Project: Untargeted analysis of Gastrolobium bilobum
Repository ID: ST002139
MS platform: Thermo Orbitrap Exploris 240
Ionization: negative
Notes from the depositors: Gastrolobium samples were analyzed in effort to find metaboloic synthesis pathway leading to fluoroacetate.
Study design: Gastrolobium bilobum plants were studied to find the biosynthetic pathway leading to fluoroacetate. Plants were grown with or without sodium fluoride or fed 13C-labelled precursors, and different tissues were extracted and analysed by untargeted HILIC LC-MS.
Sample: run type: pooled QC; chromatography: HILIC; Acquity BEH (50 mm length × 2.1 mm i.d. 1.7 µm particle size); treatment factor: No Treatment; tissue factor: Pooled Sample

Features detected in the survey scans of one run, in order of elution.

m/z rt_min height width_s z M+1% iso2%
293.0127 1.25 2.9e5 4 1 10 -
161.0092 1.25 2.0e5 5 - - -
290.9451 1.25 1.9e5 8 - - -
339.0933 1.25 1.7e5 7 - - -
129.9758 1.25 1.5e5 7 - - -
205.9942 1.25 1.3e5 4 - - -
427.1611 1.25 1.2e5 2 - - -
501.1952 1.25 9.1e4 2 - - -
491.2133 1.25 9.1e4 3 - - -
275.0020 1.25 8.9e4 4 - - -
134.8653 1.25 7.1e4 5 - - -
115.0037 1.25 6.0e4 6 - - -
421.0968 1.25 4.9e4 2 - - -
519.1715 1.25 4.4e4 2 - - -
402.0676 1.25 4.3e4 3 - - -
450.1981 1.26 4.6e5 2 1 21 -
210.0408 1.26 2.6e5 2 - - -
370.0992 1.26 1.8e5 2 1 18 -
423.1792 1.26 1.8e5 2 1 26 21
451.1380 1.26 1.2e5 2 - - -
343.0802 1.26 9.0e4 2 - - -
495.1475 1.26 6.2e4 2 - - -
383.0468 1.26 6.1e4 6 - - -
529.1541 1.26 5.5e4 1 - - -
263.0408 1.26 5.0e4 9 - - -
467.2138 1.26 3.9e4 1 - - -
453.1348 1.26 3.8e4 1 - - -
121.9440 1.26 3.1e4 6 - - -
337.0190 1.26 3.1e4 5 - - -
297.1192 1.26 4.6e5 2 1 13 -
461.1665 1.26 3.0e5 2 1 21 -
478.1567 1.26 2.9e5 2 1 23 -
128.9596 1.26 1.4e5 11 - - -
287.0903 1.26 1.2e5 2 - - -
180.9730 1.26 6.3e4 5 - - -
355.1582 1.26 5.3e4 4 - - -
165.0226 1.26 4.3e4 8 - - -
238.0286 1.26 3.8e4 5 - - -
411.1145 1.26 3.7e4 2 - - -
226.0123 1.26 3.1e4 6 - - -
186.0560 1.27 4.7e5 2 1 10 -
245.1295 1.27 3.4e5 2 1 17 -
314.1093 1.27 1.8e5 2 1 15 -
118.9242 1.27 1.8e5 6 - - -
197.9631 1.27 6.8e4 4 - - -
475.2167 1.27 6.8e4 2 - - -
142.0664 1.27 4.7e4 3 - - -
289.0875 1.27 4.3e4 2 - - -
355.1248 1.27 3.7e4 2 - - -
158.9755 1.27 3.3e4 3 - - -
337.0776 1.27 2.9e4 3 - - -
310.0502 1.27 2.9e4 5 - - -
475.1821 1.27 4.7e5 2 1 27 -
142.9986 1.27 3.5e5 6 1 8 -
492.1724 1.27 2.7e5 2 1 21 -
291.1351 1.27 2.5e5 2 1 16 -
465.1540 1.27 1.2e5 2 - - -
112.9877 1.27 1.2e5 5 - - -
132.8679 1.27 1.0e5 6 - - -
308.1254 1.27 6.6e4 3 - - -
365.1065 1.27 6.4e4 2 - - -
395.1194 1.27 4.0e4 2 - - -
306.0161 1.27 1.6e5 8 1 28 -
311.1349 1.27 1.5e5 3 - - -
177.0629 1.27 1.5e5 2 - - -
339.1297 1.27 9.0e4 3 - - -
249.0252 1.27 8.0e4 2 - - -
353.1453 1.27 5.8e4 2 - - -
458.1877 1.27 4.8e4 2 - - -
231.9384 1.27 4.6e4 2 - - -
467.1507 1.27 4.0e4 2 - - -
533.1877 1.27 4.0e4 2 - - -
136.8629 1.27 3.9e4 9 - - -
213.0017 1.27 3.4e4 2 - - -
236.9529 1.27 3.0e4 4 - - -
517.1925 1.28 9.6e4 2 1 37 -
202.0180 1.28 8.6e4 2 - - -
231.0147 1.28 8.3e4 2 - - -
184.9396 1.28 6.9e4 2 - - -
220.0180 1.28 5.3e4 10 - - -
328.1249 1.28 4.5e4 2 - - -
219.0735 1.28 4.3e4 1 - - -
214.8800 1.28 3.9e4 8 - - -
301.1061 1.28 3.8e4 2 - - -
288.0057 1.28 3.4e4 3 - - -
132.9002 1.28 3.0e4 2 - - -
208.9858 1.28 2.4e5 6 - - -
154.9962 1.28 2.3e5 3 - - -
210.9830 1.28 1.0e5 5 - - -
333.1458 1.28 6.7e4 2 - - -
250.0027 1.28 6.6e4 5 - - -
144.9674 1.28 6.6e4 3 - - -
383.1896 1.28 5.9e4 4 - - -
152.0353 1.28 5.7e4 4 - - -
162.8391 1.28 5.7e4 3 - - -
145.0143 1.28 5.6e4 7 - - -
341.0853 1.28 5.6e4 3 - - -
170.9701 1.28 5.5e4 2 - - -
224.0839 1.28 4.5e4 3 - - -
307.0055 1.28 3.0e4 1 - - -
105.0193 1.28 2.9e4 2 - - -
134.8946 1.29 4.3e5 11 - - -
197.0067 1.29 3.3e5 2 - - -
171.9864 1.29 2.6e5 2 - - -
227.9998 1.29 2.2e5 6 - - -
227.9368 1.29 2.2e5 3 - - -
259.9629 1.29 1.3e5 2 - - -
191.0560 1.29 1.1e5 11 - - -
119.9470 1.29 8.1e4 5 - - -
391.1151 1.29 7.6e4 2 - - -
492.1358 1.29 6.0e4 2 - - -
253.0313 1.29 6.0e4 2 - - -
187.8611 1.29 6.0e4 5 - - -
187.9603 1.29 5.5e4 2 - - -
173.0456 1.29 5.1e4 4 - - -
278.0518 1.29 4.5e4 2 - - -
160.8421 1.29 4.1e4 3 - - -
222.9837 1.29 4.1e4 3 - - -
143.9443 1.29 3.4e4 1 - - -
230.9981 1.29 3.4e4 4 - - -
465.1182 1.29 3.2e4 2 - - -
144.9918 1.29 3.0e4 3 - - -
255.0371 1.29 2.7e5 2 1 13 -
142.9442 1.29 2.2e5 3 - - -
489.1613 1.29 1.9e5 2 1 24 -
212.9800 1.29 1.2e5 3 - - -
187.9339 1.29 8.4e4 3 - - -
297.0466 1.29 7.3e4 3 - - -
228.9995 1.29 6.6e4 2 - - -
189.0405 1.29 6.5e4 6 - - -
273.9424 1.29 5.6e4 5 - - -
360.0935 1.29 5.0e4 3 - - -
235.0824 1.29 4.3e4 2 - - -
455.1770 1.29 4.0e4 1 - - -
176.0645 1.29 3.1e4 5 - - -
464.1409 1.30 4.4e5 2 1 23 -
437.1221 1.30 2.6e5 2 1 26 36
266.9463 1.30 1.4e5 2 - - -
239.0422 1.30 1.2e5 2 - - -
168.0666 1.30 1.1e5 3 - - -
227.0550 1.30 1.0e5 1 - - -
253.0929 1.30 7.5e4 3 - - -
248.9570 1.30 7.5e4 2 - - -
257.9475 1.30 7.4e4 1 - - -
337.9597 1.30 7.3e4 2 - - -
276.9980 1.30 6.2e4 2 - - -
515.1384 1.30 6.2e4 2 - - -
221.9029 1.30 5.0e4 6 - - -
203.9368 1.30 5.0e4 2 - - -
145.9269 1.30 4.6e4 23 - - -
466.1933 1.30 3.7e4 2 - - -
216.0878 1.30 3.1e4 3 - - -
303.0597 1.30 1.8e5 2 - - -
251.9514 1.30 1.6e5 2 - - -
248.9220 1.30 1.6e5 11 - - -
152.0234 1.30 1.2e5 3 - - -
271.0047 1.30 1.1e5 3 - - -
296.9564 1.30 9.2e4 2 - - -
325.0419 1.30 7.4e4 2 - - -
205.9080 1.30 7.3e4 1 - - -
401.1457 1.30 6.1e4 2 - - -
146.9277 1.30 6.0e4 6 - - -
126.9050 1.30 5.1e4 14 - - -
377.0329 1.30 4.7e4 1 - - -
188.9326 1.30 4.1e4 2 - - -
362.8755 1.30 4.0e4 8 - - -
143.0351 1.30 3.8e4 4 - - -
267.0350 1.31 3.5e5 2 - - -
315.0160 1.31 1.1e5 3 - - -
335.0223 1.31 8.2e4 2 - - -
269.9254 1.31 7.6e4 2 - - -
453.1978 1.31 5.8e4 2 - - -
108.0204 1.31 5.6e4 2 - - -
350.9962 1.31 4.7e4 1 - - -
203.0562 1.31 3.1e4 2 - - -
245.0528 1.31 5.0e5 2 1 8 -
215.9367 1.31 1.6e5 2 - - -
479.1195 1.31 1.6e5 2 1 26 -
283.0085 1.31 1.4e5 2 - - -
252.9494 1.31 5.1e4 2 - - -
403.1738 1.31 4.9e4 1 - - -
117.9287 1.31 1.0e5 9 - - -
257.9883 1.31 7.0e4 2 - - -
309.0704 1.31 6.8e4 1 - - -
227.0599 1.31 6.4e4 2 - - -
114.9341 1.31 5.0e4 7 - - -
279.9542 1.31 4.3e4 2 - - -
240.9980 1.32 1.8e5 3 - - -
297.9649 1.32 8.6e4 3 - - -
221.0358 1.32 6.4e4 3 - - -
101.9414 1.32 6.0e4 10 - - -
353.0534 1.32 4.4e4 2 - - -
337.0628 1.32 4.7e5 2 - - -
171.9469 1.32 1.2e5 6 - - -
421.0240 1.32 1.1e5 3 - - -
511.0804 1.32 7.3e4 2 - - -
133.0142 1.32 6.0e4 5 - - -
261.0476 1.32 5.5e4 2 - - -
85.9465 1.32 5.2e4 2 - - -
158.0339 1.33 3.9e5 2 - - -
185.9261 1.33 2.6e5 3 - - -
140.0102 1.33 2.1e5 2 - - -
165.0768 1.33 1.7e5 4 - - -
463.0883 1.33 1.5e5 5 - - -
473.1249 1.33 1.5e5 2 - - -
102.9319 1.33 1.2e5 6 - - -
495.1068 1.33 1.1e5 2 - - -
194.0167 1.33 7.2e4 2 - - -
171.9317 1.33 5.9e4 2 - - -
274.9725 1.33 5.8e4 3 - - -
128.9285 1.33 5.1e4 3 - - -
327.1023 1.33 5.0e4 2 - - -
321.0265 1.33 4.8e4 3 - - -
101.9337 1.33 4.6e5 21 - - -
353.0367 1.33 3.2e5 2 1 14 -
97.0043 1.33 2.2e5 2 - - -
98.9392 1.33 2.1e5 16 - - -
271.0296 1.33 1.8e5 2 - - -
142.9290 1.33 1.7e5 14 - - -
146.9218 1.33 1.4e5 5 - - -
174.9262 1.33 8.7e4 3 - - -
147.9271 1.33 5.6e4 2 - - -
163.8974 1.33 5.3e4 3 - - -
203.0923 1.33 3.9e4 2 - - -
221.0295 1.33 3.8e4 2 - - -
119.9076 1.33 3.6e4 2 - - -
118.9268 1.33 2.9e4 7 - - -
145.9236 1.34 4.0e5 24 - - -
99.9258 1.34 2.0e5 16 - - -
171.0663 1.34 1.6e5 2 - - -
211.0823 1.34 1.5e5 5 - - -
441.1981 1.34 1.4e5 2 - - -
256.9618 1.34 1.2e5 2 - - -
160.9184 1.34 5.7e4 14 - - -
587.2201 1.34 4.5e4 1 - - -
165.0189 1.34 4.4e4 3 - - -
147.9469 1.34 4.4e4 2 - - -
195.0104 1.34 4.3e5 3 - - -
93.0079 1.34 4.1e5 81 - - -
248.0800 1.34 2.2e5 2 2 31 -
405.0501 1.34 1.5e5 3 - - -
130.9365 1.34 5.8e4 3 - - -
296.9814 1.34 4.2e4 7 - - -
573.2051 1.34 3.8e4 2 - - -
362.1319 1.34 3.5e4 1 - - -
91.0116 1.34 3.5e4 2 - - -
103.9371 1.34 3.4e4 2 - - -
517.0890 1.34 3.1e4 2 - - -
465.1533 1.35 1.6e5 2 - - -
492.1723 1.35 1.6e5 2 - - -
351.0575 1.35 1.4e5 3 - - -
115.9207 1.35 1.2e5 13 - - -
497.1670 1.35 9.9e4 2 - - -
467.1507 1.35 6.5e4 1 - - -
543.1694 1.35 6.1e4 1 - - -
102.9378 1.35 3.3e4 4 - - -
228.0726 1.35 5.4e4 2 - - -
232.9666 1.35 4.7e4 3 - - -
279.0697 1.35 3.6e4 3 - - -
336.9989 1.35 3.4e4 4 - - -
308.9855 1.35 7.7e4 2 - - -
335.1250 1.35 7.1e4 3 - - -
146.9386 1.35 6.7e4 11 - - -
230.9693 1.35 5.7e4 3 - - -
282.9830 1.35 5.0e4 4 - - -
371.0987 1.35 4.8e4 1 - - -
237.0083 1.35 4.7e4 5 - - -
324.0727 1.35 4.5e4 3 - - -
293.1760 1.35 4.2e4 6 - - -
216.0879 1.35 3.6e4 4 - - -
305.0011 1.35 3.3e4 4 - - -
201.0535 1.36 1.0e5 2 - - -
241.0723 1.36 8.4e4 2 - - -
325.1141 1.36 6.4e4 6 - - -
214.0219 1.36 4.7e4 2 - - -
396.1149 1.36 3.8e4 3 - - -
483.1520 1.36 3.7e4 1 - - -
224.0048 1.36 3.6e4 4 - - -
171.9865 1.36 3.5e4 1 - - -
347.0257 1.36 3.4e4 4 - - -
245.0070 1.36 3.4e4 5 - - -
272.9344 1.36 3.1e4 4 - - -
179.0385 1.36 2.9e4 5 - - -
208.9858 1.36 2.5e5 5 - - -
429.1766 1.36 2.3e5 3 1 25 -
290.9450 1.36 1.8e5 3 1 12 -
210.9830 1.36 9.6e4 5 - - -
263.0674 1.36 8.9e4 3 - - -
281.0516 1.36 6.3e4 3 - - -
248.9604 1.36 4.9e4 3 - - -
335.0776 1.36 4.9e4 3 - - -
422.1306 1.36 4.5e4 3 - - -
180.9731 1.36 3.9e4 4 - - -
317.1118 1.36 3.4e4 3 - - -
339.1298 1.36 3.3e4 2 - - -
469.2123 1.36 3.2e4 5 - - -
394.0744 1.36 3.2e4 1 - - -
365.1066 1.37 1.3e5 2 - - -
350.0729 1.37 6.5e4 2 - - -
102.9568 1.37 6.4e4 5 - - -
355.1583 1.37 6.0e4 4 - - -
277.1231 1.37 4.2e4 2 - - -
289.0669 1.37 4.2e4 4 - - -
509.2237 1.37 3.3e4 3 - - -
314.1094 1.37 4.5e5 2 1 12 -
287.0903 1.37 3.2e5 2 1 17 39
228.9997 1.37 6.9e4 7 - - -
265.0678 1.37 5.9e4 2 - - -
287.0778 1.37 5.4e4 2 - - -
464.0914 1.37 3.1e4 4 - - -
441.1402 1.37 2.9e4 2 - - -
529.1541 1.38 1.7e5 2 - - -
322.0780 1.38 7.6e4 3 - - -
51.2411 1.38 5.6e4 2 - - -
201.9062 1.38 5.4e4 4 - - -
427.1852 1.38 4.0e4 2 - - -
202.0727 1.38 3.8e4 9 - - -
323.0533 1.38 3.6e4 1 - - -
161.0819 1.38 3.0e4 11 - - -
267.0834 1.38 2.4e5 3 - - -
132.8679 1.38 1.6e5 4 - - -
190.9285 1.38 1.5e5 7 - - -
493.1734 1.38 1.1e5 1 - - -
318.0810 1.38 5.8e4 2 - - -
329.1255 1.38 5.6e4 1 - - -
533.0965 1.38 5.6e4 2 - - -
172.9580 1.38 4.6e4 5 - - -
545.1288 1.38 3.7e4 1 - - -
53.1289 1.38 3.5e4 1 - - -
204.0877 1.39 4.7e5 3 1 12 -
248.0800 1.39 1.7e5 2 2 37 -
183.9920 1.39 1.3e5 26 - - -
132.9918 1.39 1.3e5 17 - - -
134.8652 1.39 1.1e5 4 - - -
304.0131 1.39 9.8e4 3 - - -
68.9958 1.39 8.4e4 4 - - -
403.1151 1.39 6.6e4 2 - - -
136.8629 1.39 6.1e4 3 - - -
180.8997 1.39 5.1e4 5 - - -
121.9440 1.39 4.5e4 2 - - -
229.9764 1.39 4.3e4 3 - - -
120.0315 1.39 4.3e4 2 - - -
161.0092 1.39 3.8e4 6 - - -
272.0753 1.39 3.6e4 3 - - -
296.1003 1.39 3.1e4 2 - - -
309.0572 1.39 2.9e4 3 - - -
309.1192 1.39 1.6e5 3 - - -
112.9876 1.39 1.0e5 10 - - -
540.2299 1.39 9.3e4 3 - - -
130.0510 1.39 8.9e4 3 - - -
326.1094 1.39 6.2e4 3 - - -
171.8315 1.39 5.2e4 3 - - -
197.9632 1.39 5.2e4 4 - - -
383.1898 1.39 5.1e4 5 - - -
272.8832 1.39 5.1e4 3 - - -
190.0357 1.39 4.3e4 5 - - -
238.0287 1.39 3.4e4 4 - - -
118.9242 1.40 2.7e5 5 - - -
523.2398 1.40 1.8e5 3 1 25 -
162.8391 1.40 1.4e5 3 - - -
169.8340 1.40 1.3e5 2 - - -
189.8580 1.40 9.6e4 3 - - -
513.2110 1.40 8.0e4 2 - - -
119.9470 1.40 7.8e4 4 - - -
240.0645 1.40 6.9e4 3 - - -
161.9821 1.40 6.5e4 2 - - -
299.0904 1.40 5.9e4 3 - - -
257.0306 1.40 5.5e4 1 - - -
161.9136 1.40 5.1e4 4 - - -
219.9499 1.40 4.1e4 15 - - -
405.1402 1.40 4.0e4 3 - - -
413.1303 1.40 3.9e4 2 - - -
255.9269 1.40 3.6e4 4 - - -
197.8899 1.40 3.1e4 1 - - -
98.9720 1.40 3.1e4 3 - - -
187.8610 1.40 1.3e5 3 - - -
261.0003 1.40 1.2e5 2 - - -
347.0927 1.40 1.2e5 2 - - -
236.9528 1.40 1.0e5 4 - - -
273.0252 1.40 1.0e5 2 - - -
267.0662 1.40 8.9e4 1 - - -
178.9281 1.40 8.5e4 2 - - -
203.9368 1.40 6.0e4 2 - - -
241.0724 1.40 4.5e4 3 - - -
164.0298 1.40 4.3e4 1 - - -
132.0576 1.40 3.7e4 2 - - -
119.9244 1.40 3.7e4 5 - - -
313.9309 1.40 3.0e4 2 - - -
278.0004 1.40 2.9e4 3 - - -
223.9000 1.40 2.9e4 7 - - -
187.9814 1.40 2.9e4 3 - - -
345.0958 1.40 3.5e5 2 - - -
355.1247 1.40 2.9e5 2 1 14 -
144.9918 1.40 2.2e5 3 - - -
251.0209 1.40 1.9e5 3 - - -
160.8420 1.40 1.5e5 2 - - -
423.1124 1.40 1.4e5 2 - - -
175.0248 1.40 1.4e5 7 - - -
298.0781 1.40 1.2e5 2 - - -
237.9388 1.40 1.1e5 2 - - -
